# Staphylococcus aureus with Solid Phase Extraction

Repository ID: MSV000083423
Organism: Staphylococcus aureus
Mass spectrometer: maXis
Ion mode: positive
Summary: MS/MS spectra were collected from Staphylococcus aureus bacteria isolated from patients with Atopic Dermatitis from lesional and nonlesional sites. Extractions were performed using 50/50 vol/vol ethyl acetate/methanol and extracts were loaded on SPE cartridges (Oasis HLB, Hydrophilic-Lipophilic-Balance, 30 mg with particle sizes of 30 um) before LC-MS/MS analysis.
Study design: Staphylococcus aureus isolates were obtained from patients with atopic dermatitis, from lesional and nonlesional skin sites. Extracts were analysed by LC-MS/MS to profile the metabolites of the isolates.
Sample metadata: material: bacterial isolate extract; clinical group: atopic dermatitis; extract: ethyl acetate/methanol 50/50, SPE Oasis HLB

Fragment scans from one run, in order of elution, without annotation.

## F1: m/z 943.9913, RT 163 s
|| mz || intensity ||
|| 351.0894 || 7 ||
|| 554.2371 || 9 ||
|| 567.9572 || 7 ||
|| 677.9837 || 8 ||
|| 809.6427 || 9 ||
|| 845.9634 || 6 ||
|| 902.0195 || 9 ||
|| 939.3828 || 7 ||
|| 941.4988 || 11 ||
|| 943.9917 || 100 ||

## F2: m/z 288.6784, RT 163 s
|| mz || intensity ||
|| 110.0700 || 41 ||
|| 116.0691 || 100 ||
|| 140.0860 || 21 ||
|| 220.0266 || 25 ||
|| 223.1571 || 28 ||
|| 229.1561 || 20 ||
|| 234.1207 || 20 ||
|| 235.1533 || 19 ||
|| 251.1426 || 98 ||
|| 270.2391 || 17 ||

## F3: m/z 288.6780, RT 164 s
|| mz || intensity ||
|| 86.0983 || 20 ||
|| 110.0725 || 45 ||
|| 116.0353 || 11 ||
|| 116.0707 || 100 ||
|| 166.0278 || 12 ||
|| 195.0728 || 9 ||
|| 223.1557 || 34 ||
|| 225.1604 || 9 ||
|| 251.1107 || 12 ||
|| 251.1515 || 43 ||

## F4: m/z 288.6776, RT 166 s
|| mz || intensity ||
|| 107.0553 || 6 ||
|| 110.0716 || 49 ||
|| 116.0699 || 100 ||
|| 117.0724 || 7 ||
|| 178.1328 || 13 ||
|| 183.1511 || 6 ||
|| 223.1541 || 33 ||
|| 251.0979 || 8 ||
|| 251.1492 || 52 ||
|| 252.1504 || 18 ||

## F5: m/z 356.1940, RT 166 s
|| mz || intensity ||
|| 127.1253 || 8 ||
|| 214.9532 || 8 ||
|| 264.1251 || 5 ||
|| 271.1411 || 41 ||
|| 354.1645 || 5 ||
|| 356.1922 || 100 ||

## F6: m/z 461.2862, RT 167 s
|| mz || intensity ||
|| 150.0599 || 36 ||
|| 169.1323 || 36 ||
|| 197.1301 || 44 ||
|| 223.1543 || 36 ||
|| 229.1525 || 35 ||
|| 251.1518 || 37 ||
|| 266.1288 || 49 ||
|| 320.1984 || 22 ||
|| 360.1888 || 22 ||
|| 461.2827 || 100 ||

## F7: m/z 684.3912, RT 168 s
|| mz || intensity ||
|| 215.1456 || 26 ||
|| 230.1173 || 100 ||
|| 231.1110 || 19 ||
|| 243.1321 || 35 ||
|| 329.1236 || 17 ||
|| 412.8698 || 16 ||
|| 491.1183 || 15 ||
|| 568.2854 || 16 ||
|| 681.1960 || 16 ||
|| 684.4002 || 75 ||

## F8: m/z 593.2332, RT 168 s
|| mz || intensity ||
|| 141.0987 || 17 ||
|| 263.0732 || 12 ||
|| 317.1472 || 16 ||
|| 319.0991 || 11 ||
|| 349.2342 || 12 ||
|| 383.7959 || 14 ||
|| 389.1403 || 13 ||
|| 417.1934 || 12 ||
|| 591.3557 || 12 ||
|| 593.2394 || 100 ||

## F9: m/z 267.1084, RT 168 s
|| mz || intensity ||
|| 267.0760 || 5 ||
|| 267.1110 || 100 ||

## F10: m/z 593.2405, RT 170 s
|| mz || intensity ||
|| 201.1250 || 10 ||
|| 205.0341 || 7 ||
|| 277.1187 || 8 ||
|| 302.1326 || 10 ||
|| 317.0531 || 8 ||
|| 329.0835 || 9 ||
|| 333.1533 || 7 ||
|| 461.2708 || 7 ||
|| 545.6791 || 14 ||
|| 593.2373 || 100 ||

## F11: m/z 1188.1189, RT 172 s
|| mz || intensity ||
|| 267.1103 || 100 ||
|| 268.1048 || 23 ||
|| 352.1226 || 16 ||
|| 520.5646 || 17 ||
|| 554.1087 || 26 ||
|| 640.2488 || 20 ||
|| 647.1531 || 14 ||
|| 943.9092 || 14 ||
|| 943.9942 || 81 ||
|| 944.9944 || 26 ||

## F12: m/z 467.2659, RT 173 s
|| mz || intensity ||
|| 169.1373 || 20 ||
|| 244.1353 || 12 ||
|| 356.2190 || 15 ||
|| 382.1950 || 13 ||
|| 397.2097 || 14 ||
|| 422.1740 || 14 ||
|| 422.8416 || 12 ||
|| 444.1098 || 15 ||
|| 444.9913 || 14 ||
|| 467.2631 || 100 ||

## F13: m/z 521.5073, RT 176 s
|| mz || intensity ||
|| 84.0435 || 51 ||
|| 185.1751 || 98 ||
|| 197.1273 || 63 ||
|| 213.0852 || 51 ||
|| 217.1352 || 85 ||
|| 245.1222 || 100 ||
|| 247.9309 || 54 ||
|| 261.1176 || 96 ||
|| 360.1902 || 52 ||
|| 441.9999 || 62 ||

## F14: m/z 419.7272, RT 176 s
|| mz || intensity ||
|| 133.0444 || 6 ||
|| 183.1442 || 13 ||
|| 213.0875 || 9 ||
|| 214.0920 || 10 ||
|| 217.1263 || 12 ||
|| 230.1152 || 100 ||
|| 231.1038 || 10 ||
|| 245.1226 || 7 ||
|| 252.1338 || 12 ||
|| 365.2171 || 9 ||

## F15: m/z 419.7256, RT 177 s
|| mz || intensity ||
|| 183.1501 || 14 ||
|| 213.0874 || 9 ||
|| 230.1119 || 100 ||
|| 240.1716 || 11 ||
|| 245.1268 || 10 ||
|| 252.1388 || 7 ||
|| 337.2215 || 10 ||
|| 338.2237 || 10 ||
|| 365.2168 || 11 ||
|| 366.2148 || 7 ||

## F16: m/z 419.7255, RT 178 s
|| mz || intensity ||
|| 155.0833 || 5 ||
|| 183.1456 || 11 ||
|| 213.0832 || 17 ||
|| 230.1124 || 100 ||
|| 231.1139 || 15 ||
|| 245.1316 || 12 ||
|| 337.2209 || 14 ||
|| 338.2241 || 5 ||
|| 365.2188 || 12 ||
|| 399.1967 || 5 ||

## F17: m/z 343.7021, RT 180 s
|| mz || intensity ||
|| 154.0910 || 9 ||
|| 163.0734 || 7 ||
|| 186.1322 || 15 ||
|| 197.1058 || 11 ||
|| 214.1267 || 13 ||
|| 229.1015 || 11 ||
|| 229.1536 || 100 ||
|| 230.1609 || 16 ||
|| 283.1030 || 8 ||
|| 311.1781 || 7 ||

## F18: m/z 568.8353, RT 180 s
|| mz || intensity ||
|| 84.0798 || 15 ||
|| 183.1586 || 19 ||
|| 213.0846 || 16 ||
|| 226.1164 || 19 ||
|| 230.1100 || 100 ||
|| 266.1283 || 13 ||
|| 344.1241 || 16 ||
|| 371.2032 || 15 ||
|| 396.1906 || 17 ||
|| 567.2070 || 17 ||

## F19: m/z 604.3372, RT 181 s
|| mz || intensity ||
|| 147.0764 || 30 ||
|| 173.1284 || 18 ||
|| 226.1190 || 26 ||
|| 228.1340 || 12 ||
|| 231.0952 || 14 ||
|| 248.1201 || 49 ||
|| 340.1590 || 50 ||
|| 409.2417 || 12 ||
|| 555.3146 || 100 ||
|| 556.3125 || 29 ||

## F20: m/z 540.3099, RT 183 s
|| mz || intensity ||
|| 86.0945 || 6 ||
|| 200.1393 || 42 ||
|| 201.1415 || 7 ||
|| 215.1371 || 100 ||
|| 216.1438 || 8 ||
|| 228.1329 || 28 ||
|| 308.1988 || 9 ||
|| 316.1827 || 10 ||
|| 408.2624 || 5 ||
|| 537.3044 || 5 ||

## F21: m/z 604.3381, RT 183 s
|| mz || intensity ||
|| 147.0788 || 15 ||
|| 226.1163 || 16 ||
|| 248.1265 || 31 ||
|| 249.1288 || 13 ||
|| 308.2057 || 19 ||
|| 312.1788 || 14 ||
|| 340.1642 || 25 ||
|| 458.2558 || 12 ||
|| 555.3118 || 100 ||
|| 556.3185 || 31 ||

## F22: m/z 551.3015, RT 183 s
|| mz || intensity ||
|| 86.1005 || 27 ||
|| 98.0210 || 19 ||
|| 200.1385 || 100 ||
|| 211.1444 || 21 ||
|| 228.1340 || 47 ||
|| 229.1525 || 35 ||
|| 230.1524 || 18 ||
|| 250.9021 || 22 ||
|| 326.2109 || 48 ||
|| 327.2050 || 22 ||

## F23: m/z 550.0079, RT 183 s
|| mz || intensity ||
|| 183.1410 || 26 ||
|| 200.1357 || 47 ||
|| 215.1366 || 45 ||
|| 228.1341 || 100 ||
|| 229.1643 || 27 ||
|| 229.9250 || 33 ||
|| 326.2132 || 40 ||
|| 332.1988 || 31 ||
|| 389.2624 || 30 ||
|| 437.7342 || 65 ||

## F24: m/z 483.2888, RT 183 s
|| mz || intensity ||
|| 116.0650 || 14 ||
|| 129.0596 || 14 ||
|| 147.0771 || 14 ||
|| 164.9250 || 16 ||
|| 174.1009 || 17 ||
|| 215.1371 || 100 ||
|| 253.1603 || 15 ||
|| 272.1557 || 20 ||
|| 341.2054 || 15 ||
|| 391.2343 || 17 ||

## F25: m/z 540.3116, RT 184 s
|| mz || intensity ||
|| 183.1137 || 6 ||
|| 183.1501 || 9 ||
|| 200.1391 || 47 ||
|| 215.1379 || 100 ||
|| 216.1406 || 6 ||
|| 217.1380 || 6 ||
|| 228.1336 || 35 ||
|| 308.1951 || 6 ||
|| 316.1824 || 9 ||
|| 325.1856 || 6 ||

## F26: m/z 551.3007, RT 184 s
|| mz || intensity ||
|| 200.1351 || 82 ||
|| 212.1089 || 23 ||
|| 215.1377 || 51 ||
|| 228.1362 || 100 ||
|| 229.1541 || 54 ||
|| 250.1158 || 31 ||
|| 326.2101 || 77 ||
|| 367.1588 || 24 ||
|| 409.2745 || 27 ||
|| 507.9982 || 26 ||

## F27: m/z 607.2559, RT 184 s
|| mz || intensity ||
|| 147.0751 || 13 ||
|| 167.1148 || 8 ||
|| 195.1140 || 10 ||
|| 226.1143 || 26 ||
|| 248.1214 || 17 ||
|| 340.1594 || 8 ||
|| 454.2490 || 16 ||
|| 555.3178 || 49 ||
|| 556.3140 || 18 ||
|| 607.2592 || 100 ||

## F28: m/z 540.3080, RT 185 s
|| mz || intensity ||
|| 195.1115 || 8 ||
|| 200.1360 || 34 ||
|| 211.1402 || 11 ||
|| 215.1393 || 100 ||
|| 228.1348 || 20 ||
|| 316.1832 || 10 ||
|| 409.2378 || 9 ||
|| 410.2501 || 12 ||
|| 427.2436 || 11 ||
|| 537.3236 || 9 ||

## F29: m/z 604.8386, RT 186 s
|| mz || intensity ||
|| 130.0331 || 20 ||
|| 211.1457 || 25 ||
|| 226.1150 || 50 ||
|| 248.1278 || 57 ||
|| 301.1883 || 19 ||
|| 340.1606 || 57 ||
|| 391.2412 || 25 ||
|| 458.2507 || 25 ||
|| 555.3231 || 100 ||
|| 602.3296 || 29 ||

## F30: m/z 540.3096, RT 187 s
|| mz || intensity ||
|| 183.1087 || 13 ||
|| 200.1371 || 61 ||
|| 201.1342 || 13 ||
|| 215.1393 || 100 ||
|| 228.1316 || 43 ||
|| 267.1806 || 11 ||
|| 268.2121 || 10 ||
|| 317.1841 || 13 ||
|| 362.9207 || 12 ||
|| 427.2535 || 21 ||

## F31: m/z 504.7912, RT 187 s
|| mz || intensity ||
|| 157.1331 || 7 ||
|| 213.0867 || 10 ||
|| 214.1571 || 5 ||
|| 226.1224 || 8 ||
|| 229.1025 || 6 ||
|| 230.1125 || 100 ||
|| 231.1160 || 18 ||
|| 329.1759 || 6 ||
|| 408.1460 || 5 ||
|| 468.2385 || 10 ||

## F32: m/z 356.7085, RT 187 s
|| mz || intensity ||
|| 141.0936 || 13 ||
|| 183.1114 || 12 ||
|| 195.0374 || 16 ||
|| 198.1067 || 14 ||
|| 198.1270 || 16 ||
|| 217.1427 || 15 ||
|| 229.1543 || 100 ||
|| 230.1546 || 18 ||
|| 240.1405 || 25 ||
|| 287.0866 || 13 ||

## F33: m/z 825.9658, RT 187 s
|| mz || intensity ||
|| 187.0627 || 19 ||
|| 215.1251 || 15 ||
|| 234.1213 || 20 ||
|| 245.8957 || 21 ||
|| 254.1281 || 15 ||
|| 319.9374 || 22 ||
|| 422.1696 || 16 ||
|| 447.9261 || 15 ||
|| 449.9388 || 19 ||
|| 825.9631 || 100 ||

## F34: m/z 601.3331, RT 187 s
|| mz || intensity ||
|| 155.0802 || 34 ||
|| 183.1423 || 41 ||
|| 211.1494 || 58 ||
|| 212.1554 || 28 ||
|| 277.1576 || 27 ||
|| 284.1225 || 23 ||
|| 286.0750 || 28 ||
|| 300.1881 || 91 ||
|| 537.3020 || 25 ||
|| 601.3300 || 100 ||

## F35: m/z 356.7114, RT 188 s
|| mz || intensity ||
|| 153.0688 || 21 ||
|| 181.0984 || 17 ||
|| 183.1483 || 19 ||
|| 195.1200 || 13 ||
|| 197.1093 || 24 ||
|| 223.1205 || 16 ||
|| 229.1552 || 100 ||
|| 231.1619 || 16 ||
|| 240.1460 || 97 ||
|| 350.8613 || 16 ||

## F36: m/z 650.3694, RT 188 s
|| mz || intensity ||
|| 230.1134 || 100 ||
|| 235.1166 || 19 ||
|| 236.1330 || 15 ||
|| 292.1691 || 15 ||
|| 323.1686 || 20 ||
|| 339.1982 || 11 ||
|| 391.2343 || 11 ||
|| 428.2157 || 17 ||
|| 461.7646 || 11 ||
|| 468.2381 || 25 ||

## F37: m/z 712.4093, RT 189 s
|| mz || intensity ||
|| 182.1040 || 14 ||
|| 183.1184 || 8 ||
|| 197.1048 || 9 ||
|| 229.1522 || 12 ||
|| 272.1533 || 8 ||
|| 340.0856 || 10 ||
|| 439.2509 || 9 ||
|| 671.4059 || 9 ||
|| 710.3792 || 8 ||
|| 712.4052 || 100 ||

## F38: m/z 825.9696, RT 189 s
|| mz || intensity ||
|| 110.0689 || 10 ||
|| 245.8857 || 16 ||
|| 249.0776 || 9 ||
|| 264.8784 || 9 ||
|| 359.8978 || 18 ||
|| 411.1656 || 9 ||
|| 531.2197 || 11 ||
|| 756.8744 || 11 ||
|| 790.8105 || 13 ||
|| 825.9591 || 100 ||

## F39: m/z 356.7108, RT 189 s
|| mz || intensity ||
|| 120.0848 || 17 ||
|| 140.1151 || 20 ||
|| 183.1323 || 13 ||
|| 197.0942 || 16 ||
|| 216.1259 || 19 ||
|| 217.1351 || 15 ||
|| 223.1127 || 26 ||
|| 229.1525 || 100 ||
|| 230.1499 || 16 ||
|| 320.0363 || 15 ||

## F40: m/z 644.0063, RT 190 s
|| mz || intensity ||
|| 106.0491 || 23 ||
|| 120.0756 || 31 ||
|| 212.1401 || 28 ||
|| 235.1117 || 31 ||
|| 318.1567 || 26 ||
|| 331.1660 || 31 ||
|| 367.2270 || 34 ||
|| 411.1809 || 45 ||
|| 428.2184 || 100 ||
|| 644.0062 || 29 ||

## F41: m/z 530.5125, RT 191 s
|| mz || intensity ||
|| 127.0861 || 11 ||
|| 155.0778 || 13 ||
|| 229.1533 || 100 ||
|| 230.1523 || 7 ||
|| 274.1505 || 3 ||
|| 284.1423 || 6 ||
|| 302.1464 || 4 ||
|| 376.2298 || 6 ||
|| 377.2286 || 4 ||
|| 399.2007 || 4 ||

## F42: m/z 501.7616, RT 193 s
|| mz || intensity ||
|| 183.1460 || 4 ||
|| 213.0830 || 7 ||
|| 230.1121 || 100 ||
|| 231.1141 || 12 ||
|| 245.1303 || 6 ||
|| 252.1340 || 9 ||
|| 262.1281 || 6 ||
|| 348.1740 || 5 ||
|| 399.1975 || 4 ||
|| 476.2489 || 4 ||

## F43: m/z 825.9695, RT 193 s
|| mz || intensity ||
|| 211.1405 || 21 ||
|| 215.1460 || 24 ||
|| 275.8788 || 25 ||
|| 344.1835 || 17 ||
|| 377.1841 || 17 ||
|| 405.1614 || 19 ||
|| 470.9244 || 16 ||
|| 530.2861 || 26 ||
|| 733.3660 || 19 ||
|| 825.9608 || 100 ||

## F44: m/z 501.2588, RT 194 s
|| mz || intensity ||
|| 155.0779 || 5 ||
|| 173.1324 || 7 ||
|| 183.1475 || 5 ||
|| 213.0813 || 4 ||
|| 215.1398 || 7 ||
|| 230.1121 || 100 ||
|| 231.1157 || 12 ||
|| 252.1295 || 3 ||
|| 337.2252 || 5 ||
|| 408.1836 || 5 ||

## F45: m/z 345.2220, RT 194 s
|| mz || intensity ||
|| 110.0697 || 28 ||
|| 178.1373 || 11 ||
|| 184.1501 || 10 ||
|| 223.1515 || 38 ||
|| 229.1520 || 100 ||
|| 230.1522 || 9 ||
|| 235.0947 || 8 ||
|| 251.1494 || 35 ||
|| 252.1516 || 14 ||
|| 330.1909 || 10 ||

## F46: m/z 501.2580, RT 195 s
|| mz || intensity ||
|| 173.1264 || 17 ||
|| 183.1457 || 14 ||
|| 201.1214 || 9 ||
|| 230.1123 || 100 ||
|| 231.1160 || 15 ||
|| 245.1242 || 5 ||
|| 252.1357 || 8 ||
|| 290.1545 || 5 ||
|| 326.2041 || 8 ||
|| 365.2173 || 11 ||

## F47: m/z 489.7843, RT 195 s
|| mz || intensity ||
|| 173.1294 || 12 ||
|| 201.1223 || 19 ||
|| 226.1163 || 14 ||
|| 229.1521 || 46 ||
|| 326.1749 || 10 ||
|| 326.2077 || 100 ||
|| 340.1620 || 26 ||
|| 425.2496 || 13 ||
|| 453.2358 || 15 ||
|| 454.2457 || 11 ||

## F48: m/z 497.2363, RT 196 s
|| mz || intensity ||
|| 116.0693 || 100 ||
|| 136.0714 || 17 ||
|| 213.0853 || 17 ||
|| 230.0741 || 39 ||
|| 230.1132 || 19 ||
|| 234.1296 || 17 ||
|| 244.0978 || 21 ||
|| 261.1179 || 29 ||
|| 358.1375 || 34 ||
|| 376.1920 || 37 ||

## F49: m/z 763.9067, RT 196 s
|| mz || intensity ||
|| 215.1424 || 100 ||
|| 226.1181 || 97 ||
|| 266.1284 || 22 ||
|| 340.1587 || 86 ||
|| 380.2074 || 21 ||
|| 397.1636 || 22 ||
|| 453.2595 || 24 ||
|| 527.2805 || 26 ||
|| 545.2977 || 34 ||
|| 763.9073 || 34 ||

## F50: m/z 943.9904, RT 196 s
|| mz || intensity ||
|| 182.0934 || 16 ||
|| 201.1216 || 16 ||
|| 312.1746 || 14 ||
|| 417.8695 || 17 ||
|| 567.1233 || 14 ||
|| 605.1542 || 13 ||
|| 781.4180 || 12 ||
|| 852.4569 || 12 ||
|| 922.0030 || 12 ||
|| 943.9898 || 100 ||

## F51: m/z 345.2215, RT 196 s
|| mz || intensity ||
|| 110.0713 || 19 ||
|| 111.0726 || 4 ||
|| 223.1549 || 24 ||
|| 224.1616 || 7 ||
|| 229.1532 || 100 ||
|| 230.1557 || 13 ||
|| 231.1555 || 6 ||
|| 251.1503 || 33 ||
|| 252.1377 || 5 ||
|| 345.2208 || 4 ||

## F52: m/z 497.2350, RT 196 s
|| mz || intensity ||
|| 116.0680 || 100 ||
|| 230.0760 || 16 ||
|| 230.0934 || 14 ||
|| 230.1183 || 12 ||
|| 233.1261 || 16 ||
|| 244.0745 || 12 ||
|| 261.1241 || 18 ||
|| 279.1258 || 13 ||
|| 358.1317 || 38 ||
|| 376.1832 || 12 ||

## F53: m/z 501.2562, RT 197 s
|| mz || intensity ||
|| 116.0650 || 65 ||
|| 132.0962 || 26 ||
|| 136.0807 || 28 ||
|| 156.0782 || 27 ||
|| 183.1492 || 40 ||
|| 201.1231 || 40 ||
|| 230.1112 || 100 ||
|| 233.1299 || 29 ||
|| 340.1537 || 26 ||
|| 349.1657 || 30 ||

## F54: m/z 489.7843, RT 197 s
|| mz || intensity ||
|| 173.1272 || 25 ||
|| 174.1274 || 19 ||
|| 203.1044 || 19 ||
|| 226.1158 || 16 ||
|| 229.1575 || 32 ||
|| 323.1585 || 16 ||
|| 326.2086 || 100 ||
|| 327.2099 || 25 ||
|| 340.1569 || 32 ||
|| 453.2536 || 27 ||

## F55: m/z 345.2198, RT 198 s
|| mz || intensity ||
|| 110.0688 || 27 ||
|| 223.1568 || 21 ||
|| 228.0606 || 6 ||
|| 229.1142 || 8 ||
|| 229.1544 || 100 ||
|| 230.1578 || 11 ||
|| 249.1377 || 5 ||
|| 251.1489 || 48 ||
|| 252.1530 || 11 ||
|| 298.8907 || 5 ||

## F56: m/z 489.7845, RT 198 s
|| mz || intensity ||
|| 86.0960 || 48 ||
|| 116.0663 || 24 ||
|| 173.1291 || 30 ||
|| 229.1552 || 45 ||
|| 234.0808 || 30 ||
|| 326.1743 || 26 ||
|| 326.2095 || 100 ||
|| 327.2174 || 32 ||
|| 372.7967 || 29 ||
|| 425.2432 || 24 ||

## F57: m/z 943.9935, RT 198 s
|| mz || intensity ||
|| 265.0804 || 8 ||
|| 268.1178 || 12 ||
|| 287.0961 || 9 ||
|| 399.1545 || 7 ||
|| 426.4772 || 8 ||
|| 528.2969 || 11 ||
|| 813.1962 || 8 ||
|| 828.9720 || 12 ||
|| 895.4032 || 8 ||
|| 943.9924 || 100 ||

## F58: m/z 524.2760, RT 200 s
|| mz || intensity ||
|| 171.1479 || 100 ||
|| 199.1418 || 57 ||
|| 200.1474 || 27 ||
|| 245.0861 || 14 ||
|| 245.1107 || 39 ||
|| 335.1421 || 12 ||
|| 383.2014 || 14 ||
|| 425.2084 || 30 ||
|| 426.2123 || 14 ||
|| 480.2644 || 21 ||

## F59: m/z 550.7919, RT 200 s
|| mz || intensity ||
|| 183.1460 || 6 ||
|| 230.1109 || 100 ||
|| 231.1113 || 17 ||
|| 235.1448 || 11 ||
|| 245.1275 || 8 ||
|| 252.1328 || 10 ||
|| 263.1393 || 10 ||
|| 337.2228 || 16 ||
|| 338.2199 || 6 ||
|| 365.2172 || 14 ||

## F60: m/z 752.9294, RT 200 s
|| mz || intensity ||
|| 211.1352 || 49 ||
|| 215.1387 || 53 ||
|| 226.1161 || 48 ||
|| 252.1390 || 32 ||
|| 545.2892 || 34 ||
|| 581.2583 || 32 ||
|| 595.3279 || 32 ||
|| 653.3529 || 100 ||
|| 654.3589 || 33 ||
|| 655.3671 || 44 ||

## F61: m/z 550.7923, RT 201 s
|| mz || intensity ||
|| 213.0855 || 6 ||
|| 217.1315 || 5 ||
|| 230.1125 || 100 ||
|| 231.1179 || 14 ||
|| 235.1435 || 9 ||
|| 245.1301 || 9 ||
|| 252.1314 || 7 ||
|| 263.1380 || 14 ||
|| 337.2235 || 12 ||
|| 365.2185 || 6 ||

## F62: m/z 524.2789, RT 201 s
|| mz || intensity ||
|| 171.1471 || 100 ||
|| 199.1396 || 93 ||
|| 245.1165 || 14 ||
|| 267.0955 || 24 ||
|| 312.1911 || 15 ||
|| 352.1957 || 25 ||
|| 425.2118 || 52 ||
|| 496.2725 || 14 ||
|| 508.2351 || 14 ||
|| 510.2469 || 13 ||

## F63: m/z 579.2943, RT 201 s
|| mz || intensity ||
|| 167.1206 || 22 ||
|| 187.0624 || 26 ||
|| 197.1288 || 31 ||
|| 229.1509 || 100 ||
|| 230.1575 || 71 ||
|| 235.1049 || 22 ||
|| 303.0693 || 27 ||
|| 324.1187 || 28 ||
|| 395.2330 || 29 ||
|| 440.2491 || 24 ||

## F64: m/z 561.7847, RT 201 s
|| mz || intensity ||
|| 116.0681 || 20 ||
|| 136.0735 || 34 ||
|| 217.1399 || 19 ||
|| 230.1148 || 31 ||
|| 235.1406 || 100 ||
|| 245.1288 || 17 ||
|| 263.1353 || 84 ||
|| 264.1424 || 34 ||
|| 359.1961 || 17 ||
|| 430.7081 || 17 ||

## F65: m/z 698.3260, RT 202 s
|| mz || intensity ||
|| 185.1002 || 19 ||
|| 189.0877 || 21 ||
|| 212.1036 || 26 ||
|| 217.0888 || 40 ||
|| 229.1551 || 100 ||
|| 288.1199 || 39 ||
|| 462.2326 || 32 ||
|| 484.2147 || 21 ||
|| 555.2577 || 20 ||
|| 698.3313 || 34 ||

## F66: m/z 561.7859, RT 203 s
|| mz || intensity ||
|| 136.0751 || 46 ||
|| 217.1308 || 60 ||
|| 235.1420 || 64 ||
|| 239.0863 || 28 ||
|| 263.1388 || 100 ||
|| 373.1962 || 26 ||
|| 430.7240 || 49 ||
|| 431.2042 || 26 ||
|| 527.2967 || 42 ||
|| 561.7792 || 35 ||

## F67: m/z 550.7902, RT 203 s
|| mz || intensity ||
|| 183.1496 || 13 ||
|| 217.1322 || 11 ||
|| 230.1128 || 100 ||
|| 235.1440 || 12 ||
|| 245.1287 || 12 ||
|| 252.1234 || 10 ||
|| 263.1424 || 26 ||
|| 337.2155 || 21 ||
|| 365.2205 || 11 ||
|| 366.2165 || 11 ||

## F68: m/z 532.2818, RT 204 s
|| mz || intensity ||
|| 86.0947 || 14 ||
|| 203.1372 || 14 ||
|| 302.1556 || 21 ||
|| 303.1536 || 10 ||
|| 304.1504 || 6 ||
|| 317.6935 || 6 ||
|| 330.1484 || 100 ||
|| 331.1530 || 14 ||
|| 332.1526 || 6 ||
|| 443.2263 || 41 ||

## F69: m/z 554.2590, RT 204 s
|| mz || intensity ||
|| 116.0719 || 9 ||
|| 119.9597 || 11 ||
|| 218.1400 || 9 ||
|| 230.1118 || 44 ||
|| 252.0867 || 10 ||
|| 252.1321 || 11 ||
|| 333.1497 || 8 ||
|| 366.2197 || 10 ||
|| 437.2259 || 11 ||
|| 554.2568 || 100 ||

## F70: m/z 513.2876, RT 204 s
|| mz || intensity ||
|| 130.0596 || 43 ||
|| 200.1377 || 35 ||
|| 227.1041 || 43 ||
|| 245.1095 || 100 ||
|| 342.1777 || 44 ||
|| 344.1786 || 57 ||
|| 427.2654 || 32 ||
|| 441.2558 || 29 ||
|| 455.2678 || 55 ||
|| 468.2495 || 30 ||

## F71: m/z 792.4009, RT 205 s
|| mz || intensity ||
|| 227.1016 || 25 ||
|| 228.1031 || 20 ||
|| 229.1740 || 19 ||
|| 326.1694 || 30 ||
|| 327.1640 || 19 ||
|| 383.2262 || 45 ||
|| 408.1842 || 23 ||
|| 548.2761 || 33 ||
|| 790.4087 || 98 ||
|| 792.3985 || 100 ||

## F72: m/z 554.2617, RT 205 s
|| mz || intensity ||
|| 87.0615 || 18 ||
|| 229.1588 || 17 ||
|| 230.1129 || 25 ||
|| 242.1517 || 23 ||
|| 261.1367 || 20 ||
|| 328.7854 || 23 ||
|| 329.1854 || 20 ||
|| 448.2790 || 20 ||
|| 483.2102 || 17 ||
|| 554.2562 || 100 ||

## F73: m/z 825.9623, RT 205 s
|| mz || intensity ||
|| 258.0169 || 15 ||
|| 324.2184 || 14 ||
|| 339.9001 || 14 ||
|| 436.2391 || 18 ||
|| 471.9306 || 15 ||
|| 581.9183 || 20 ||
|| 676.3860 || 14 ||
|| 753.3273 || 17 ||
|| 822.0073 || 20 ||
|| 825.9603 || 100 ||

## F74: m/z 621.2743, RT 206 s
|| mz || intensity ||
|| 229.9258 || 7 ||
|| 268.9718 || 5 ||
|| 269.9352 || 7 ||
|| 297.1246 || 5 ||
|| 393.9667 || 9 ||
|| 417.1759 || 12 ||
|| 477.9947 || 8 ||
|| 496.0025 || 5 ||
|| 540.0057 || 10 ||
|| 621.2695 || 100 ||

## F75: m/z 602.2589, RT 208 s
|| mz || intensity ||
|| 116.0657 || 20 ||
|| 175.1015 || 21 ||
|| 217.1336 || 100 ||
|| 229.1556 || 16 ||
|| 245.1216 || 36 ||
|| 302.1607 || 17 ||
|| 340.1295 || 36 ||
|| 360.1958 || 37 ||
|| 440.7543 || 16 ||
|| 487.2124 || 44 ||

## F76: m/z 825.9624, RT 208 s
|| mz || intensity ||
|| 250.9089 || 18 ||
|| 254.9255 || 17 ||
|| 264.8840 || 16 ||
|| 312.8873 || 16 ||
|| 335.1273 || 15 ||
|| 352.2121 || 15 ||
|| 581.9368 || 18 ||
|| 583.9404 || 19 ||
|| 708.3829 || 23 ||
|| 825.9631 || 100 ||

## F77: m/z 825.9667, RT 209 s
|| mz || intensity ||
|| 147.0727 || 10 ||
|| 263.9002 || 22 ||
|| 295.9723 || 11 ||
|| 392.2302 || 11 ||
|| 467.5190 || 12 ||
|| 472.2340 || 11 ||
|| 581.9633 || 11 ||
|| 639.2473 || 12 ||
|| 823.4268 || 12 ||
|| 825.9572 || 100 ||

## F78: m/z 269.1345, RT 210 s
|| mz || intensity ||
|| 86.0990 || 19 ||
|| 211.0729 || 7 ||
|| 269.1351 || 100 ||

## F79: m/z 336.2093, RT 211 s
|| mz || intensity ||
|| 86.0947 || 19 ||
|| 103.0519 || 13 ||
|| 120.0807 || 49 ||
|| 126.0552 || 11 ||
|| 132.0995 || 100 ||
|| 169.1384 || 9 ||
|| 171.1492 || 52 ||
|| 199.1452 || 20 ||
|| 279.1778 || 10 ||
|| 314.1815 || 12 ||

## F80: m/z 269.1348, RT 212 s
|| mz || intensity ||
|| 168.0481 || 8 ||
|| 225.2101 || 5 ||
|| 269.1335 || 100 ||

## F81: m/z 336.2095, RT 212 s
|| mz || intensity ||
|| 86.0954 || 32 ||
|| 120.0803 || 100 ||
|| 121.0813 || 16 ||
|| 132.1015 || 98 ||
|| 171.1479 || 54 ||
|| 195.1101 || 23 ||
|| 199.1419 || 44 ||
|| 217.1336 || 16 ||
|| 296.1978 || 16 ||
|| 314.1813 || 14 ||

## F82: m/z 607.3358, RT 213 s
|| mz || intensity ||
|| 155.0759 || 19 ||
|| 213.1591 || 22 ||
|| 230.1167 || 100 ||
|| 236.1374 || 21 ||
|| 240.1706 || 18 ||
|| 261.0252 || 19 ||
|| 307.0522 || 16 ||
|| 337.2214 || 25 ||
|| 339.9373 || 17 ||
|| 594.2535 || 19 ||

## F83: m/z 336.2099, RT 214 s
|| mz || intensity ||
|| 86.0964 || 37 ||
|| 120.0784 || 84 ||
|| 132.1008 || 100 ||
|| 171.1486 || 43 ||
|| 195.1122 || 24 ||
|| 199.1438 || 41 ||
|| 200.1436 || 17 ||
|| 217.1348 || 22 ||
|| 245.1296 || 16 ||
|| 296.1962 || 20 ||

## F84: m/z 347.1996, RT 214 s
|| mz || intensity ||
|| 170.0549 || 16 ||
|| 171.1485 || 100 ||
|| 172.1492 || 14 ||
|| 199.1453 || 89 ||
|| 211.0593 || 17 ||
|| 235.1055 || 12 ||
|| 285.1186 || 25 ||
|| 291.1564 || 16 ||
|| 337.1702 || 18 ||
|| 339.1852 || 20 ||

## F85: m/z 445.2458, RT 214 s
|| mz || intensity ||
|| 155.0162 || 26 ||
|| 217.1306 || 46 ||
|| 229.1540 || 68 ||
|| 235.1395 || 37 ||
|| 263.1351 || 100 ||
|| 264.1655 || 22 ||
|| 265.1443 || 22 ||
|| 314.1819 || 25 ||
|| 383.2404 || 42 ||
|| 384.2356 || 36 ||

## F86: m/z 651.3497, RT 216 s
|| mz || intensity ||
|| 173.0927 || 24 ||
|| 183.1469 || 29 ||
|| 201.1208 || 20 ||
|| 212.1086 || 19 ||
|| 230.1150 || 100 ||
|| 319.1405 || 18 ||
|| 359.8996 || 19 ||
|| 371.1832 || 20 ||
|| 463.2548 || 40 ||
|| 516.3233 || 18 ||

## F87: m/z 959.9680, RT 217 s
|| mz || intensity ||
|| 136.0761 || 93 ||
|| 213.1284 || 67 ||
|| 227.1052 || 62 ||
|| 350.1910 || 61 ||
|| 424.4689 || 100 ||
|| 516.3036 || 61 ||
|| 622.8978 || 67 ||
|| 713.9522 || 91 ||
|| 734.9659 || 76 ||
|| 789.9825 || 68 ||

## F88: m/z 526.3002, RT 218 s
|| mz || intensity ||
|| 115.0345 || 20 ||
|| 129.0992 || 21 ||
|| 171.0881 || 22 ||
|| 263.1174 || 23 ||
|| 312.1648 || 22 ||
|| 396.2280 || 27 ||
|| 414.2185 || 28 ||
|| 509.2613 || 21 ||
|| 524.1870 || 20 ||
|| 526.3042 || 100 ||

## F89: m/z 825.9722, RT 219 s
|| mz || intensity ||
|| 114.0578 || 11 ||
|| 217.1064 || 9 ||
|| 232.1408 || 9 ||
|| 243.9399 || 13 ||
|| 246.9148 || 9 ||
|| 247.1381 || 11 ||
|| 341.9028 || 12 ||
|| 499.1799 || 13 ||
|| 592.2433 || 11 ||
|| 825.9750 || 100 ||

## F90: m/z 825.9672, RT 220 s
|| mz || intensity ||
|| 171.0993 || 14 ||
|| 315.8997 || 14 ||
|| 338.8885 || 13 ||
|| 357.9128 || 21 ||
|| 434.7223 || 13 ||
|| 449.9069 || 17 ||
|| 582.9490 || 14 ||
|| 677.9341 || 14 ||
|| 693.9600 || 24 ||
|| 825.9661 || 100 ||

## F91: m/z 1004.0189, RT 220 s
|| mz || intensity ||
|| 87.0985 || 36 ||
|| 170.1391 || 25 ||
|| 217.1246 || 24 ||
|| 550.9752 || 46 ||
|| 657.9637 || 28 ||
|| 814.3617 || 26 ||
|| 876.1255 || 25 ||
|| 943.8442 || 32 ||
|| 943.9977 || 100 ||
|| 944.9921 || 50 ||

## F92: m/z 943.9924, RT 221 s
|| mz || intensity ||
|| 213.1270 || 9 ||
|| 318.1655 || 7 ||
|| 334.1243 || 7 ||
|| 343.1908 || 7 ||
|| 379.9840 || 10 ||
|| 405.1700 || 7 ||
|| 527.3149 || 9 ||
|| 558.0223 || 7 ||
|| 684.2833 || 9 ||
|| 943.9887 || 100 ||

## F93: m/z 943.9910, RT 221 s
|| mz || intensity ||
|| 155.0701 || 7 ||
|| 230.1272 || 9 ||
|| 278.1464 || 9 ||
|| 288.1497 || 6 ||
|| 321.1437 || 8 ||
|| 528.8464 || 7 ||
|| 592.2605 || 7 ||
|| 723.1047 || 6 ||
|| 797.3708 || 7 ||
|| 943.9868 || 100 ||

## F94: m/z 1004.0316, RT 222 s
|| mz || intensity ||
|| 249.8873 || 8 ||
|| 273.2480 || 8 ||
|| 314.1302 || 12 ||
|| 510.5045 || 9 ||
|| 588.1932 || 9 ||
|| 624.3390 || 8 ||
|| 788.7587 || 8 ||
|| 943.9978 || 100 ||
|| 945.0024 || 19 ||
|| 945.8367 || 11 ||

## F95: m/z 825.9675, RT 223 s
|| mz || intensity ||
|| 245.8905 || 14 ||
|| 246.1329 || 15 ||
|| 272.9436 || 24 ||
|| 279.9851 || 21 ||
|| 359.8852 || 17 ||
|| 365.9094 || 24 ||
|| 420.1450 || 14 ||
|| 693.9501 || 21 ||
|| 755.3484 || 15 ||
|| 825.9642 || 100 ||

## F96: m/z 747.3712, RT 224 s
|| mz || intensity ||
|| 233.1270 || 85 ||
|| 234.1306 || 20 ||
|| 261.1257 || 28 ||
|| 372.1869 || 27 ||
|| 376.1822 || 100 ||
|| 377.1866 || 16 ||
|| 604.3178 || 18 ||
|| 632.3071 || 62 ||
|| 633.3174 || 43 ||
|| 747.3785 || 74 ||

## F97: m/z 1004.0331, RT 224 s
|| mz || intensity ||
|| 244.1236 || 33 ||
|| 286.1738 || 27 ||
|| 310.2196 || 24 ||
|| 383.2280 || 56 ||
|| 384.2318 || 30 ||
|| 444.7758 || 20 ||
|| 493.1516 || 23 ||
|| 943.9940 || 90 ||
|| 944.0330 || 100 ||
|| 945.0113 || 41 ||

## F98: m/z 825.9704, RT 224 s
|| mz || intensity ||
|| 141.0534 || 23 ||
|| 226.1477 || 19 ||
|| 292.8660 || 17 ||
|| 427.9038 || 17 ||
|| 436.9512 || 19 ||
|| 471.7717 || 16 ||
|| 562.9404 || 18 ||
|| 693.9053 || 17 ||
|| 725.4297 || 23 ||
|| 825.9634 || 100 ||

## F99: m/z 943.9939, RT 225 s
|| mz || intensity ||
|| 183.0231 || 9 ||
|| 197.1225 || 11 ||
|| 227.1658 || 9 ||
|| 300.1841 || 11 ||
|| 553.1288 || 10 ||
|| 624.3317 || 12 ||
|| 643.9852 || 9 ||
|| 682.3248 || 10 ||
|| 769.3072 || 9 ||
|| 943.9992 || 100 ||

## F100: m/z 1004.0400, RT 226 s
|| mz || intensity ||
|| 207.1043 || 12 ||
|| 267.1197 || 14 ||
|| 341.1749 || 13 ||
|| 379.1878 || 13 ||
|| 383.2293 || 25 ||
|| 876.7253 || 14 ||
|| 943.7979 || 17 ||
|| 943.9873 || 100 ||
|| 944.9895 || 23 ||
|| 998.2252 || 14 ||
